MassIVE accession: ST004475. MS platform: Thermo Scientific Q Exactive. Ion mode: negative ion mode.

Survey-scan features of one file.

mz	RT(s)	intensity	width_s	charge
74.940	144	2.5e5	15	-
91.967	144	9.0e4	14	-
250.977	144	7.9e4	12	-
332.479	144	5.3e4	12	-
169.007	144	5.1e4	18	-
110.917	144	4.6e4	13	-
100.041	144	4.6e4	27	-
123.949	145	2.8e5	14	-
125.947	145	2.8e5	14	-
106.923	145	1.4e5	14	-
116.004	145	1.2e5	16	-
462.990	145	9.0e4	12	-
171.004	145	5.2e4	16	-
498.990	145	5.0e4	10	-
198.935	145	4.7e4	21	-
302.981	145	3.2e4	12	-
328.484	146	2.0e5	12	-
464.986	146	7.0e4	12	1
357.982	146	5.5e4	12	-
237.003	146	4.5e4	18	-
409.987	146	4.5e4	12	-
178.950	146	4.4e4	14	-
176.953	146	3.7e4	14	-
497.659	146	3.5e4	11	-
235.006	146	3.4e4	18	-
349.996	146	3.1e4	14	-
248.979	146	1.1e5	12	-
356.983	146	1.1e5	12	-
242.961	146	7.9e4	29	-
460.993	146	6.8e4	12	-
183.999	146	5.7e4	19	-
241.965	146	4.3e4	27	-
285.972	146	4.0e4	26	-
358.980	146	3.9e4	12	-
355.985	147	9.4e4	12	-
102.020	147	3.9e4	19	-
148.864	147	3.5e4	39	-
305.977	147	3.3e4	13	-
461.991	148	3.4e4	12	-
200.932	148	6.1e4	19	-
108.030	148	5.6e4	21	-
286.968	148	4.9e4	29	-
144.870	150	1.1e5	39	-
139.985	150	7.1e4	12	-
189.040	150	2.0e5	3	-
96.922	151	2.3e5	70	-
152.002	151	1.3e5	6	-
130.957	151	1.1e5	39	-
168.914	151	5.8e4	39	-
110.899	151	5.4e4	38	-
208.935	151	3.4e4	10	-
144.012	152	3.6e5	7	-
88.004	152	1.8e5	35	-
99.009	152	1.5e5	5	-
278.938	152	6.1e4	36	-
208.991	152	5.6e4	10	-
176.981	152	5.4e4	42	-
132.954	152	5.1e4	40	-
207.995	152	3.6e4	51	-
150.056	152	1.7e5	21	-
160.936	152	1.6e5	4	-
173.968	152	1.3e5	4	-
200.961	152	8.8e4	4	-
132.886	152	6.7e4	6	-
199.954	152	4.7e4	39	-
180.860	152	4.4e4	7	-
167.989	152	4.0e4	8	-
159.939	152	3.9e4	4	-
277.942	152	3.5e4	25	-
234.931	152	3.5e4	6	-
130.017	152	3.2e4	2	-
199.964	152	3.1e4	4	-
216.981	153	3.3e5	5	-
252.942	153	2.4e5	5	-
190.037	153	2.2e5	7	-
192.959	153	1.7e5	10	-
197.958	153	1.5e5	26	-
255.822	153	8.3e4	4	-
257.819	153	8.2e4	4	-
254.939	153	8.0e4	6	-
326.111	153	7.7e4	8	-
243.062	153	7.2e4	7	-
149.024	153	7.1e4	5	-
251.945	153	5.2e4	7	-
132.946	153	5.1e4	8	-
131.014	153	4.4e4	2	-
218.031	153	4.2e4	3	-
248.973	153	3.6e4	24	-
200.951	153	3.5e4	27	-
155.046	153	3.5e4	7	-
276.932	153	3.5e4	26	-
253.942	153	3.1e4	4	-
279.039	153	3.3e5	5	1
128.892	153	2.1e5	7	1
166.836	153	1.4e5	5	-
330.919	153	1.0e5	8	-
204.043	153	7.8e4	7	-
96.962	153	6.0e4	6	-
194.956	153	5.4e4	13	-
276.978	153	5.3e4	5	-
258.921	153	4.9e4	7	-
194.906	153	3.9e4	4	-
325.108	153	3.2e4	4	-
225.026	154	3.6e5	5	-
130.996	154	2.7e5	4	-
322.077	154	2.5e5	4	-
166.835	154	1.9e5	5	-
159.905	154	1.8e5	4	-
94.965	154	1.8e5	12	-
164.838	154	1.5e5	5	-
307.112	154	1.5e5	4	-
122.976	154	1.1e5	5	-
165.837	154	9.4e4	15	-
79.957	154	8.6e4	7	-
152.884	154	7.8e4	10	-
168.832	154	7.5e4	7	-
321.081	154	7.3e4	3	-
261.055	154	6.4e4	5	-
332.916	154	4.9e4	9	-
77.015	154	4.9e4	54	-
319.140	154	4.7e4	7	-
132.993	154	4.2e4	4	-
356.915	154	3.8e4	13	-
154.881	154	3.2e4	8	-
223.029	155	3.6e5	5	-
119.976	155	6.9e4	7	-
319.056	155	5.6e4	5	-
165.981	155	4.2e4	6	-
262.003	155	3.6e4	4	-
139.015	155	3.5e4	29	-
329.923	155	3.3e4	5	-
147.030	155	3.2e4	4	-
126.905	155	3.0e5	6	-
99.009	155	2.3e5	20	-
158.847	155	2.2e5	9	-
146.082	155	1.8e5	5	-
166.051	155	1.5e5	19	-
112.988	155	1.5e5	9	-
280.076	155	1.5e5	4	-
243.103	155	1.4e5	4	-
111.009	155	1.2e5	9	-
213.052	155	1.1e5	10	-
236.005	155	9.0e4	6	-
186.925	155	8.4e4	5	-
145.014	155	8.1e4	8	-
156.866	155	7.8e4	8	-
97.965	155	7.5e4	5	-
150.887	155	7.5e4	10	-
138.890	155	6.2e4	5	-
218.965	155	5.8e4	12	-
250.048	155	5.8e4	5	-
211.036	155	4.8e4	16	-
130.992	155	4.6e4	9	-
215.104	155	4.4e4	3	-
279.080	155	4.4e4	3	-
153.031	155	4.1e4	31	-
162.906	155	3.9e4	8	-
162.020	155	3.9e4	28	-
146.046	155	3.8e4	20	-
144.992	155	3.8e4	29	-
76.012	155	3.7e4	32	-
201.088	155	3.7e4	7	-
158.015	155	3.6e4	2	-
223.997	155	3.4e4	4	-
158.072	155	3.2e4	27	-
132.900	156	2.9e5	4	-
137.892	156	2.1e5	4	-
124.988	156	1.8e5	7	-
154.869	156	1.3e5	7	-
166.833	156	1.0e5	10	-
176.837	156	6.9e4	5	-
171.831	156	6.8e4	7	-
203.799	156	6.7e4	7	-
138.056	156	5.7e4	12	-
173.829	156	5.5e4	6	-
191.859	156	5.2e4	5	-
216.088	156	4.3e4	7	-
134.008	156	4.1e4	8	-
252.045	156	4.0e4	5	-
317.059	156	3.6e4	5	-
389.291	156	2.7e5	83	1
174.839	156	2.2e5	5	-
172.842	156	2.2e5	6	-
171.832	156	1.5e5	6	-
157.863	156	1.1e5	7	-
189.861	156	6.5e4	8	-
199.715	156	4.2e4	7	-
173.843	156	3.6e4	4	-
112.015	156	3.4e4	30	-
162.773	156	3.2e4	11	-
140.994	157	1.9e5	15	-
196.811	157	1.4e5	7	-
142.991	157	7.4e4	17	-
151.874	157	5.1e4	8	-
228.026	157	5.0e4	14	-
128.045	157	4.1e4	31	-
118.030	157	4.0e4	31	-
381.124	157	3.6e4	7	-
141.070	157	2.5e5	6	-
84.028	157	1.9e5	93	-
183.103	157	1.0e5	183	-
139.998	157	9.1e4	15	-
177.845	157	6.0e4	10	-
210.842	157	5.0e4	9	-
173.118	157	4.0e4	71	-
282.985	157	3.4e4	5	-
163.077	157	3.1e4	18	-
179.038	158	9.8e4	8	-
243.010	158	9.2e4	180	-
100.004	158	6.1e4	44	-
96.962	158	4.5e4	3	-
208.845	158	3.6e4	7	-
236.971	158	3.5e4	20	-
582.199	159	1.7e5	14	-
268.801	159	8.0e4	9	-
197.720	159	7.3e4	7	-
83.001	159	6.2e4	5	-
195.724	159	5.8e4	3	-
140.964	159	2.5e5	3	-
266.804	159	4.7e4	9	-
270.798	159	4.7e4	9	-
242.042	159	4.5e4	21	-
83.049	160	6.8e4	17	-
141.868	160	3.8e4	16	-
119.947	160	3.5e5	18	-
583.203	160	5.2e4	15	-
179.842	160	5.0e4	11	-
193.013	162	3.8e4	9	-
96.962	162	3.5e4	3	-
114.031	162	4.6e4	11	-
187.861	163	9.7e4	14	-
189.858	163	6.5e4	15	-
131.054	163	3.3e4	15	-
121.944	163	1.1e5	18	-
84.022	163	3.7e4	28	-
127.001	164	2.2e5	23	-
162.042	164	5.4e4	8	-
141.071	165	2.5e5	6	-
89.052	165	7.5e4	8	-
177.040	165	3.4e4	7	-
202.026	166	5.4e4	27	-
222.030	166	3.8e4	14	-
140.964	167	2.7e5	10	-
157.994	167	3.3e4	20	-
92.034	168	1.6e5	12	-
165.038	168	1.5e5	18	-
138.988	168	1.5e5	18	-
219.077	168	6.5e4	16	-
133.031	168	6.1e4	9	-
159.103	168	4.7e4	56	-
222.937	168	4.3e4	13	-
141.070	168	2.8e5	9	-
143.021	168	2.1e5	28	-
143.991	168	1.0e5	14	-
115.021	168	5.5e4	12	-
104.044	168	5.1e4	14	-
164.984	168	4.7e4	18	-
190.044	168	4.4e4	8	-
137.991	168	3.7e4	19	-
113.989	168	3.2e4	27	-
155.874	169	3.3e5	21	-
103.025	169	4.7e4	14	-
164.005	170	5.6e4	8	-
127.997	170	5.2e4	27	-
223.020	171	3.4e5	22	-
130.040	171	7.5e4	4	-
218.001	171	6.7e4	8	-
215.052	171	4.8e4	27	-
232.975	171	4.4e4	22	-
299.006	171	4.2e4	20	-
124.984	171	3.1e4	19	-
253.031	171	8.7e4	21	-
157.871	171	7.7e4	21	-
305.023	171	5.2e4	15	-
159.869	171	4.4e4	18	-
314.946	171	3.2e4	18	-
307.096	171	3.2e4	14	-
104.021	172	3.3e5	17	-
157.872	172	1.2e5	18	-
185.118	172	9.5e4	183	-
246.981	172	8.2e4	12	-
282.102	172	7.2e4	12	-
159.939	172	3.5e4	16	-
220.110	172	3.3e4	11	-
223.799	172	3.2e4	8	-
88.040	172	1.4e5	25	-
300.106	172	6.9e4	8	-
134.916	172	3.1e4	11	-
138.860	173	1.2e5	27	-
160.936	173	1.2e5	17	-
203.023	173	6.4e4	27	-
181.009	173	5.2e4	16	-
182.920	173	4.6e4	7	-
80.917	173	3.7e4	23	-
219.101	173	3.3e4	8	-
202.029	173	3.1e4	18	-
140.963	174	3.0e5	11	-
246.075	174	2.0e5	14	-
218.000	174	9.4e4	8	-
234.976	174	7.8e4	29	-
164.042	174	6.4e4	19	-
156.912	174	5.8e4	17	-
204.971	174	4.9e4	12	-
328.078	174	3.2e4	8	-
171.103	174	2.8e5	184	-
151.026	174	2.1e5	6	-
164.004	174	9.4e4	11	-
158.989	174	4.5e4	27	-
295.050	174	4.4e4	6	-
180.924	175	2.4e5	14	-
141.071	175	2.4e5	7	-
199.098	175	1.7e5	188	-
164.140	175	8.9e4	6	-
218.208	175	7.9e4	5	-
110.036	175	5.2e4	96	-
147.066	175	4.5e4	28	-
283.972	175	4.1e4	8	-
227.093	175	3.9e4	17	-
275.150	175	3.8e4	21	-
166.076	175	3.7e4	18	-
175.025	175	2.5e5	11	-
181.966	175	1.2e5	5	-
116.044	175	6.3e4	55	-
280.978	175	3.7e4	11	-
224.803	175	3.4e4	24	-
183.963	175	3.2e4	4	-
208.985	176	3.5e5	6	-
147.045	176	3.4e5	12	1
143.916	176	9.0e4	12	-
174.992	176	7.9e4	25	-
182.922	176	7.7e4	9	-
285.086	176	4.0e4	12	-
303.029	176	3.5e4	8	-
199.134	177	5.9e4	184	-
315.145	177	3.7e4	20	-
288.014	177	3.3e4	5	-
116.051	177	8.3e4	6	-
165.068	177	4.0e4	12	-
349.187	177	3.5e4	14	-
112.041	178	1.2e5	90	-
162.056	178	8.9e4	16	-
216.088	178	5.1e4	20	-
182.922	178	5.0e4	5	-
118.066	178	3.2e4	4	-
144.045	178	9.3e4	21	-
165.056	178	5.6e4	72	-
158.061	178	4.4e4	9	-
191.093	178	4.0e4	21	-
124.906	178	3.9e4	19	-
113.036	178	3.9e4	28	-
331.176	178	3.2e4	21	-
254.015	179	2.2e5	22	-
322.069	179	8.8e4	7	-
418.000	179	5.9e4	8	-
229.144	179	4.7e4	12	-
343.118	179	4.3e4	6	-
310.997	179	4.1e4	5	-
268.997	179	3.4e4	4	-
105.046	179	3.3e4	18	-
216.099	179	3.2e5	4	-
83.001	179	6.8e4	36	-
120.987	179	4.8e4	68	-
257.103	179	4.1e4	40	-
250.145	179	3.3e4	27	-
347.171	179	3.2e4	25	-
206.010	180	3.0e5	13	-
122.033	180	2.9e5	184	-
98.025	180	1.9e5	43	-
384.088	180	1.6e5	13	-
215.104	180	8.4e4	8	-
131.084	180	5.4e4	12	-
253.217	180	4.8e4	107	-
139.020	180	4.0e4	29	-
74.024	181	1.6e5	18	-
102.020	181	1.5e5	13	-
200.020	181	8.2e4	8	-
133.051	181	5.8e4	24	-
144.075	181	4.8e4	16	-
273.000	181	4.5e4	12	-
275.114	181	5.6e4	25	-
171.066	182	2.9e5	12	-
184.958	182	1.6e5	6	-
93.035	182	1.1e5	124	-
181.029	182	8.8e4	8	-
114.020	182	8.3e4	68	-
227.937	182	8.0e4	5	-
238.088	182	7.9e4	6	-
238.091	182	6.7e4	6	-
142.051	182	6.4e4	24	-
72.993	182	6.3e4	49	-
131.054	182	5.6e4	7	-
127.051	182	4.9e4	12	-
180.981	182	4.8e4	8	-
239.023	182	4.8e4	6	-
156.030	182	4.7e4	6	-
185.045	182	4.7e4	14	-
132.030	182	4.6e4	5	-
157.014	182	4.6e4	7	-
196.073	182	4.4e4	8	-
139.051	182	4.3e4	16	-
